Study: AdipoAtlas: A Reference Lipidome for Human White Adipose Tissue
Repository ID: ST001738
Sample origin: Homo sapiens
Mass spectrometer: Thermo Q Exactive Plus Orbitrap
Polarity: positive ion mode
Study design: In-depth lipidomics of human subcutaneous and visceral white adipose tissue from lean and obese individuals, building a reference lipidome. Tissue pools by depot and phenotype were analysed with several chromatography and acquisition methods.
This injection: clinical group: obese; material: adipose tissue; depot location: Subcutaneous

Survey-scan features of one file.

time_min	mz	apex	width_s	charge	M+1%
1.35	574.307	5.9e5	22	-	-
1.35	483.879	5.5e5	12	-	-
1.35	906.636	5.4e5	12	1	37
1.35	609.407	4.2e5	11	-	-
1.35	553.884	4.0e5	13	2	63
1.35	489.300	4.0e5	7	-	-
1.35	618.334	3.9e5	8	-	-
1.35	676.375	3.8e5	15	-	-
1.35	256.264	3.6e5	44	-	-
1.35	500.307	3.4e5	21	-	-
1.35	238.165	3.3e5	7	-	-
1.35	786.557	2.9e5	14	2	84
1.35	179.093	2.7e5	5	-	-
1.35	327.217	2.7e5	4	-	-
1.35	941.683	2.6e5	12	-	-
1.35	288.253	2.6e5	6	-	-
1.36	540.375	8.8e5	16	2	67
1.36	213.112	6.7e5	9	-	-
1.36	230.139	3.7e5	6	-	-
1.36	462.291	2.9e5	14	-	-
1.38	449.323	8.7e5	12	2	28
1.38	262.165	2.8e5	6	-	-
1.38	197.117	2.8e5	30	-	-
1.39	215.089	3.6e5	10	-	-
1.39	338.218	2.9e5	5	-	-
1.39	450.797	2.4e5	7	-	-
1.40	483.377	8.3e5	12	1	19
1.40	247.154	6.0e5	5	-	-
1.40	229.144	5.1e5	6	-	-
1.40	212.165	4.8e5	6	-	-
1.40	412.811	2.6e5	7	-	-
1.40	284.295	2.4e5	32	-	-
1.40	511.874	2.3e5	11	-	-
1.40	482.369	2.3e5	10	-	-
1.40	230.175	5.0e5	6	-	-
1.40	163.133	4.0e5	67	-	-
1.40	245.139	3.8e5	6	-	-
1.40	388.239	3.3e5	5	-	-
1.40	439.806	2.4e5	9	-	-
1.41	488.298	2.5e6	12	-	-
1.41	458.322	1.9e6	11	2	54
1.41	274.274	1.5e6	11	1	17
1.41	918.695	1.1e6	11	1	67
1.41	323.182	1.0e6	15	1	17
1.41	498.866	5.1e5	10	-	-
1.41	949.746	4.2e5	11	-	-
1.41	648.417	3.9e5	11	-	-
1.41	898.610	3.2e5	10	1	40
1.41	764.038	2.6e5	12	-	-
1.41	419.775	2.5e5	8	-	-
1.41	391.285	2.3e5	31	-	-
1.42	526.359	2.2e6	16	2	59
1.42	165.051	1.4e6	18	-	-
1.42	962.721	1.3e6	13	-	-
1.42	946.727	1.1e6	13	-	-
1.42	722.999	1.0e6	26	2	44
1.42	441.832	9.4e5	14	-	-
1.42	208.100	6.9e5	14	-	-
1.42	205.091	6.6e5	13	-	-
1.42	416.286	6.3e5	10	-	-
1.42	965.740	5.8e5	13	1	41
1.42	511.372	5.0e5	8	1	50
1.42	960.706	4.2e5	11	-	-
1.42	405.301	4.2e5	12	2	42
1.42	280.176	3.3e5	9	-	-
1.42	217.120	3.0e5	13	-	-
1.42	864.626	2.4e5	12	-	-
1.43	920.711	1.5e6	12	1	60
1.43	409.184	9.9e5	11	1	23
1.43	737.015	7.4e5	26	-	-
1.43	469.361	5.2e5	13	2	49
1.43	892.584	2.7e5	19	-	-
1.43	214.095	2.5e5	5	-	-
1.43	493.205	2.4e5	7	-	-
1.43	280.186	2.3e5	10	-	-
1.44	948.743	6.5e5	13	-	-
1.45	206.140	4.6e5	9	-	-
1.45	434.304	4.2e5	11	-	-
1.45	959.694	3.8e5	13	-	-
1.45	499.275	3.3e5	19	-	-
1.45	489.300	3.1e5	8	-	-
1.45	361.274	2.5e5	11	-	-
1.46	371.228	2.9e6	12	1	17
1.46	484.349	1.8e6	13	1	18
1.46	794.571	1.1e6	15	-	-
1.46	936.706	9.8e5	11	-	-
1.46	964.737	8.3e5	13	-	-
1.46	963.725	7.8e5	12	-	-
1.46	483.341	2.5e5	9	-	-
1.46	391.262	2.4e5	9	-	-
1.46	200.145	2.4e5	8	-	-
1.46	342.254	2.4e5	11	-	-
1.46	455.346	2.4e5	11	-	-
1.46	961.709	2.3e5	11	-	-
1.46	518.308	6.6e5	21	-	-
1.46	477.323	4.9e5	27	2	60
1.46	216.097	3.0e5	18	-	-
1.47	441.330	1.9e6	15	1	19
1.47	592.355	6.7e5	12	1	29
1.47	155.129	6.5e5	3	-	-
1.47	161.082	5.3e5	4	-	-
1.47	169.145	4.7e5	6	-	-
1.47	179.093	4.0e5	14	-	-
1.47	181.145	3.7e5	7	-	-
1.48	526.293	1.2e6	15	1	38
1.48	183.138	1.1e6	6	-	-
1.48	448.337	7.4e5	13	-	-
1.48	792.554	7.1e5	18	1	48
1.48	544.304	6.2e5	10	1	41
1.48	934.690	5.4e5	10	1	48
1.48	1006.652	4.4e5	17	1	56
1.48	388.268	4.1e5	8	-	-
1.48	155.054	3.2e5	11	-	-
1.48	455.309	2.9e5	17	-	-
1.48	514.821	2.6e5	16	-	-
1.48	583.509	2.3e5	12	-	-
1.48	950.663	2.3e5	10	-	-
1.49	766.539	1.4e6	16	1	45
1.49	246.243	3.9e5	15	-	-
1.49	214.095	3.3e5	2	-	-
1.50	451.314	3.1e5	8	-	-
1.51	484.850	8.5e5	13	-	-
1.51	498.364	7.9e5	13	-	-
1.51	937.709	5.8e5	10	-	-
1.51	922.631	5.0e5	12	-	-
1.51	382.244	4.5e5	7	-	-
1.51	448.839	3.7e5	12	-	-
1.51	770.570	3.1e5	16	-	-
1.51	488.271	3.0e5	28	-	-
1.51	785.550	3.0e5	30	1	77
1.51	783.565	2.5e5	13	-	-
1.52	513.346	9.1e5	17	-	-
1.52	198.149	3.7e5	7	-	-
1.52	203.139	2.5e5	16	-	-
1.52	374.239	9.1e5	15	1	20
1.52	810.565	6.0e5	13	1	60
1.52	498.328	4.1e5	16	-	-
1.52	216.160	3.9e5	7	-	-
1.52	171.065	3.6e5	9	-	-
1.52	214.095	3.2e5	2	-	-
1.52	429.233	2.7e5	22	-	-
1.52	511.314	2.4e5	12	-	-
1.53	510.813	9.0e5	12	-	-
1.53	772.542	5.6e5	32	2	95
1.53	434.322	3.9e5	11	-	-
1.53	542.239	3.1e5	12	-	-
1.53	504.309	3.0e5	14	-	-
1.53	768.554	2.5e5	16	-	-
1.53	423.347	2.5e5	6	-	-
1.53	502.294	2.3e5	15	-	-
1.56	533.385	3.2e5	11	-	-
1.57	151.098	2.0e6	5	-	-
1.57	163.098	1.7e6	3	-	-
1.57	167.129	1.0e6	5	-	-
1.57	192.125	9.3e5	5	-	-
1.57	505.390	8.1e5	13	2	68
1.57	194.140	6.5e5	9	-	-
1.57	284.099	6.3e5	9	-	-
1.57	152.118	5.2e5	3	-	-
1.57	179.129	5.2e5	10	-	-
1.57	180.125	4.7e5	5	-	-
1.57	219.123	4.5e5	7	-	-
1.57	165.077	4.2e5	15	-	-
1.57	575.396	3.8e5	10	-	-
1.57	742.539	3.7e5	9	-	-
1.57	233.151	3.2e5	7	-	-
1.57	219.136	3.2e5	17	-	-
1.57	154.098	3.1e5	12	-	-
1.57	181.109	3.1e5	8	-	-
1.57	175.098	3.1e5	11	-	-
1.57	923.634	2.9e5	11	-	-
1.57	188.093	2.8e5	11	-	-
1.57	150.103	2.7e5	7	-	-
1.57	772.586	2.5e5	16	-	-
1.57	152.082	2.4e5	3	-	-
1.57	827.592	2.3e5	16	-	-
1.58	153.114	2.0e6	5	-	-
1.58	165.114	1.5e6	4	-	-
1.58	510.312	1.4e6	12	-	-
1.58	178.109	9.1e5	5	-	-
1.58	358.202	8.3e5	11	1	25
1.58	190.109	8.0e5	8	-	-
1.58	177.114	5.6e5	9	-	-
1.58	176.093	5.5e5	5	-	-
1.58	204.125	4.9e5	5	-	-
1.58	351.200	4.5e5	23	-	-
1.58	744.554	4.4e5	11	1	53
1.58	522.261	4.4e5	19	-	-
1.58	786.565	4.2e5	8	-	-
1.58	905.595	4.0e5	17	-	-
1.58	231.136	3.8e5	11	-	-
1.58	217.120	3.8e5	8	-	-
1.58	759.529	3.8e5	25	-	-
1.58	662.360	3.6e5	26	-	-
1.58	788.581	3.5e5	13	-	-
1.58	202.109	3.0e5	6	-	-
1.58	369.218	2.8e5	16	-	-
1.58	221.151	2.6e5	4	-	-
1.59	355.239	2.6e5	13	-	-
1.60	759.028	8.1e5	32	-	-
